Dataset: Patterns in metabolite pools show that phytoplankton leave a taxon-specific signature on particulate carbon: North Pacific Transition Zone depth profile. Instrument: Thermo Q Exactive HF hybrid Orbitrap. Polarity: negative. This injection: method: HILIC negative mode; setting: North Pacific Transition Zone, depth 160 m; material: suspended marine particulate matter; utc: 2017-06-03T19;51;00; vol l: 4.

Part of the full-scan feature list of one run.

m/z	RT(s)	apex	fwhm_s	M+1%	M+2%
99.019	757	5.6e4	8	-	-
147.029	759	1.3e5	22	-	-
171.139	759	1.1e5	40	-	-
92.024	759	1.8e5	19	-	-
350.868	759	1.2e5	13	-	-
123.055	759	1.1e5	12	-	-
180.813	759	7.9e4	13	-	-
68.013	760	1.6e5	16	-	-
82.029	760	1.5e5	36	-	-
138.019	760	7.2e4	9	-	-
82.040	762	1.5e5	14	-	-
61.009	763	1.6e5	31	-	-
70.945	763	1.1e5	16	-	-
192.976	763	7.8e4	7	-	-
129.055	764	1.1e5	76	-	-
132.029	765	1.4e5	5	-	-
76.997	765	1.1e5	11	-	-
101.035	765	9.8e4	6	-	-
156.000	766	3.0e5	204	-	-
120.056	766	1.6e5	13	-	-
105.045	766	1.5e5	11	-	-
118.040	766	1.4e5	43	-	-
121.051	766	1.4e5	19	-	-
134.985	766	7.1e4	9	-	-
96.953	767	2.0e5	16	-	-
311.898	768	1.4e5	25	-	-
157.000	768	1.1e5	8	-	-
134.960	768	1.1e5	7	-	-
226.054	768	9.1e4	8	-	-
250.963	768	8.1e4	9	-	-
130.983	768	7.6e4	9	-	-
161.046	768	5.2e4	10	-	-
60.974	771	1.4e5	13	-	-
98.024	771	1.3e5	46	-	-
145.051	772	3.2e5	18	-	-
136.051	772	2.4e5	5	-	-
163.062	772	1.7e5	14	-	-
134.035	772	1.6e5	19	-	-
157.051	772	1.1e5	13	-	-
86.024	772	9.6e4	9	-	-
130.888	773	1.3e5	33	-	-
112.998	774	8.3e4	7	-	-
61.017	775	4.1e5	21	-	-
311.399	776	1.1e5	10	-	-
60.974	777	1.7e5	22	-	-
95.024	778	6.6e4	5	-	-
227.574	779	1.7e5	40	-	-
302.036	780	7.0e4	5	-	-
100.039	780	6.6e4	8	-	-
218.970	781	1.2e5	46	-	-
157.997	781	9.5e4	17	-	-
61.027	782	3.0e5	31	-	-
60.948	782	2.6e5	7	-	-
61.036	782	2.0e5	8	-	-
176.817	782	1.0e5	17	-	-
134.985	782	1.0e5	15	-	-
143.107	783	2.3e5	109	-	-
61.004	783	1.6e5	15	-	-
113.923	783	1.1e5	17	-	-
64.000	783	1.1e5	9	-	-
129.091	784	1.3e5	36	-	-
60.980	785	1.4e5	9	-	-
105.045	786	1.9e5	14	-	-
130.040	786	1.6e5	8	-	-
184.007	786	1.2e5	24	-	-
76.997	786	1.1e5	17	-	-
147.067	786	9.9e4	10	-	-
274.945	786	8.6e4	22	-	-
96.953	786	1.8e5	10	-	-
61.009	786	1.7e5	15	-	-
89.023	787	1.3e5	93	-	-
310.898	787	1.2e5	12	-	-
107.043	787	1.1e5	14	-	-
194.970	788	1.2e5	28	-	-
350.868	788	1.1e5	12	-	-
226.054	788	1.0e5	9	-	-
91.029	789	2.9e5	12	-	-
148.051	789	1.9e5	38	-	-
120.056	790	1.8e5	10	-	-
134.035	790	1.7e5	15	-	-
136.051	790	1.4e5	13	-	-
81.045	790	1.2e5	9	-	-
123.055	790	1.2e5	14	-	-
171.067	790	1.0e5	11	-	-
159.067	790	9.6e4	5	-	-
208.950	791	7.5e4	5	-	-
165.019	792	1.1e5	12	-	-
95.024	792	1.1e5	8	-	-
101.035	793	1.4e5	76	-	-
82.029	794	1.3e5	18	-	-
82.040	794	1.3e5	13	-	-
161.024	794	1.2e5	5	-	-
124.051	794	9.7e4	13	-	-
117.040	795	3.8e5	173	-	-
93.034	795	2.1e5	112	-	-
120.037	795	1.1e5	5	-	-
77.054	795	3.1e5	9	-	-
87.044	795	2.2e5	119	-	-
60.975	795	1.7e5	9	-	-
157.015	795	1.4e5	123	-	-
118.903	795	9.4e4	13	-	-
134.987	795	7.6e4	8	-	-
158.963	795	6.8e4	14	-	-
130.983	796	8.5e4	21	-	-
147.029	796	7.3e4	10	-	-
96.953	797	1.8e5	24	-	-
310.898	798	1.2e5	5	-	-
350.868	799	1.2e5	7	-	-
274.945	799	1.0e5	10	-	-
104.985	800	1.8e5	30	-	-
175.031	801	9.7e4	4	-	-
61.036	802	1.4e5	8	-	-
148.051	802	1.1e5	6	-	-
105.045	802	8.0e4	7	-	-
143.071	803	8.5e4	7	-	-
227.569	804	1.9e5	27	-	-
134.984	804	9.8e4	12	-	-
134.985	804	9.7e4	6	-	-
115.039	804	2.4e5	185	-	-
171.016	805	3.9e5	9	-	-
118.903	805	1.2e5	31	-	-
136.051	805	1.0e5	8	-	-
150.959	805	7.8e4	8	-	-
312.398	806	9.9e4	6	-	-
61.009	807	1.9e5	28	-	-
163.062	807	9.6e4	9	-	-
124.051	807	9.1e4	7	-	-
176.817	807	8.9e4	7	-	-
158.008	808	8.6e4	25	-	-
61.027	809	2.8e5	22	-	-
145.051	809	1.6e5	11	-	-
311.898	810	1.8e5	21	-	-
61.018	810	1.4e5	6	-	-
85.028	810	1.1e5	9	-	-
60.948	811	2.3e5	12	-	-
61.036	811	1.7e5	12	-	-
136.979	812	1.9e5	100	-	-
98.024	813	1.1e5	19	-	-
134.864	814	4.4e5	42	-	-
310.898	815	8.0e4	6	-	-
227.573	816	1.9e5	5	-	-
60.979	816	1.4e5	14	-	-
192.976	816	1.1e5	10	-	-
312.398	817	9.8e4	10	-	-
91.029	821	2.7e5	8	-	-
145.051	821	2.1e5	9	-	-
226.055	821	1.2e5	15	-	-
105.045	821	1.0e5	8	-	-
171.139	821	9.8e4	31	-	-
86.024	821	9.3e4	9	-	-
124.051	821	9.1e4	6	-	-
350.868	822	1.3e5	64	-	-
83.993	822	1.2e5	58	-	-
218.970	822	1.1e5	14	-	-
61.027	823	2.8e5	25	-	-
311.898	823	1.3e5	17	-	-
60.973	823	1.1e5	5	-	-
255.923	823	1.1e5	31	-	-
225.796	824	1.2e5	116	-	-
101.060	825	2.3e5	58	-	-
193.973	826	1.8e5	76	-	-
166.928	827	1.2e5	13	-	-
116.906	827	1.1e5	6	-	-
145.051	829	2.5e5	7	-	-
61.036	829	2.2e5	9	-	-
61.009	829	1.6e5	16	-	-
312.398	829	9.9e4	10	-	-
170.913	829	7.2e4	7	-	-
120.954	830	3.8e5	37	-	-
103.988	830	1.8e5	23	-	-
134.985	830	1.2e5	8	-	-
175.031	830	1.0e5	29	-	-
199.170	830	7.6e4	7	-	-
89.023	831	1.5e5	47	-	-
149.962	831	7.5e4	7	-	-
171.139	831	9.4e4	8	-	-
165.019	832	4.3e5	8	-	-
311.399	832	1.6e5	42	-	-
131.035	833	1.9e5	13	-	-
227.574	834	1.5e5	16	-	-
60.974	835	1.8e5	10	-	-
82.040	835	9.4e4	8	-	-
158.963	836	1.0e5	10	-	-
95.024	837	1.3e5	18	-	-
116.906	838	1.1e5	11	-	-
138.019	838	8.6e4	11	-	-
135.982	839	2.4e5	46	-	-
216.830	839	1.2e5	35	-	-
134.985	839	1.2e5	7	-	-
194.970	839	1.1e5	23	-	-
133.013	840	2.9e5	9	-	-
103.003	840	1.6e5	7	-	-
60.978	840	1.6e5	7	-	-
61.009	840	1.6e5	11	-	-
92.024	841	1.7e5	27	-	-
136.051	841	1.5e5	6	-	-
121.051	841	1.4e5	20	-	-
129.055	841	1.2e5	75	-	-
105.045	842	9.6e4	17	-	-
123.055	842	9.1e4	9	-	-
